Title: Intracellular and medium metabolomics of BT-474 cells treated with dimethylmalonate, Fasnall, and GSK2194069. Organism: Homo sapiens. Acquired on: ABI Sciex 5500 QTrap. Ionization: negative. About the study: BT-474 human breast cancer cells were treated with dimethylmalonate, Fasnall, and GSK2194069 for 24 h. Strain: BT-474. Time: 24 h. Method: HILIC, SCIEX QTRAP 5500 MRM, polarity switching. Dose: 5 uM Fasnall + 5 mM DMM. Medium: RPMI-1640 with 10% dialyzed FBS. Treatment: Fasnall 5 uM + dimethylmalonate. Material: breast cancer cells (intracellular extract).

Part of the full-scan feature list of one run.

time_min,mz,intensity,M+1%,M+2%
1.20,78.960,2.7e2,-,-
1.48,143.108,1.3e5,-,-
1.53,78.960,1.7e3,-,-
1.57,255.230,6.2e5,-,-
1.57,253.217,7.7e4,-,-
1.57,227.202,3.2e4,-,-
1.57,269.249,2.9e4,-,-
1.62,93.035,2.6e5,-,-
1.62,195.045,2.2e5,-,-
1.62,78.960,3.4e3,-,-
1.62,78.960,2.5e3,-,-
2.55,59.014,6.0e5,-,-
2.72,93.035,5.7e5,-,-
2.72,195.045,5.1e5,-,-
2.75,73.030,7.0e6,-,-
2.75,88.052,6.3e5,-,-
2.78,78.960,8.1e3,-,-
2.78,78.960,3.0e3,-,-
2.81,78.960,6.7e3,-,-
3.13,71.014,7.4e5,-,-
3.13,87.009,4.5e5,-,-
3.56,78.960,1.1e3,-,-
3.56,78.960,5.4e2,-,-
3.78,147.045,1.6e6,-,-
3.94,78.960,4.3e2,-,-
4.16,87.009,1.5e3,-,-
4.20,71.014,1.5e3,-,-
4.22,78.960,4.3e2,-,-
4.24,78.960,1.1e3,-,-
4.65,78.960,1.9e4,-,-
4.65,408.011,1.2e4,-,-
4.68,408.011,1.1e4,-,-
4.70,78.960,1.9e4,-,-
4.93,78.960,9.2e4,-,-
4.97,78.960,1.0e5,-,-
5.02,78.960,8.4e4,-,-
5.04,78.960,6.8e4,-,-
5.06,408.011,1.3e3,-,-
5.16,87.009,2.8e4,-,-
5.26,78.960,1.6e3,-,-
5.31,78.960,4.6e3,-,-
5.34,408.011,4.0e3,-,-
5.36,78.960,1.8e4,-,-
5.36,408.011,1.0e4,-,-
5.42,78.960,8.2e4,-,-
5.42,408.011,4.7e4,-,-
5.47,78.960,1.0e5,-,-
5.49,408.011,8.0e4,-,-
5.52,78.960,1.4e5,-,-
5.55,408.011,7.1e4,-,-
5.57,78.960,1.1e5,-,-
5.60,78.960,8.5e4,-,-
5.65,78.960,6.8e4,-,-
5.65,408.011,2.7e4,-,-
5.75,78.960,1.6e4,-,-
5.80,78.960,9.5e3,-,-
5.90,408.011,5.1e3,-,-
5.93,120.012,2.1e4,-,-
5.93,408.011,3.5e3,-,-
5.99,408.011,2.3e3,-,-
6.02,78.960,6.3e3,-,-
6.05,78.960,1.3e4,-,-
6.08,272.900,3.9e5,-,-
6.14,78.960,1.3e4,-,-
6.17,408.011,1.2e4,-,-
6.17,78.960,8.0e3,-,-
6.17,408.011,2.3e3,-,-
6.23,78.960,5.9e4,-,-
6.26,88.040,2.3e6,-,-
6.26,78.960,5.4e4,-,-
6.26,408.011,3.0e4,-,-
6.31,88.040,2.4e6,-,-
6.31,408.011,2.8e4,-,-
6.34,102.056,6.0e6,-,-
6.34,128.035,2.6e6,-,-
6.34,78.960,4.2e4,-,-
6.34,408.011,2.0e4,-,-
6.43,79.957,4.2e6,-,-
6.45,78.960,1.6e4,-,-
6.54,88.040,1.5e6,-,-
6.56,87.009,1.4e4,-,-
6.59,115.004,4.4e5,-,-
6.59,78.960,3.1e3,-,-
6.62,78.960,2.8e3,-,-
6.65,115.004,2.8e5,-,-
6.77,71.014,5.5e3,-,-
6.80,73.033,9.4e5,-,-
6.80,99.009,1.2e5,-,-
6.96,78.960,1.4e3,-,-
7.11,120.012,7.8e4,-,-
7.11,78.960,3.4e3,-,-
7.11,78.960,2.5e3,-,-
7.15,74.007,2.1e4,-,-
7.15,408.011,1.5e3,-,-
7.18,120.012,7.9e4,-,-
7.30,78.960,2.0e3,-,-
7.33,71.014,1.8e5,-,-
7.40,71.014,2.2e5,-,-
7.43,115.004,6.0e5,-,-
7.50,408.011,5.9e2,-,-
7.53,408.011,7.9e2,-,-
7.73,408.011,1.5e3,-,-
7.82,408.011,8.0e3,-,-
7.87,426.020,3.3e3,-,-
7.94,408.011,3.7e3,-,-
8.01,408.011,2.1e3,-,-
8.82,111.009,9.7e5,-,-
8.87,173.009,7.7e4,-,-
12.92,131.083,3.3e6,-,-
12.92,156.078,2.1e5,-,-
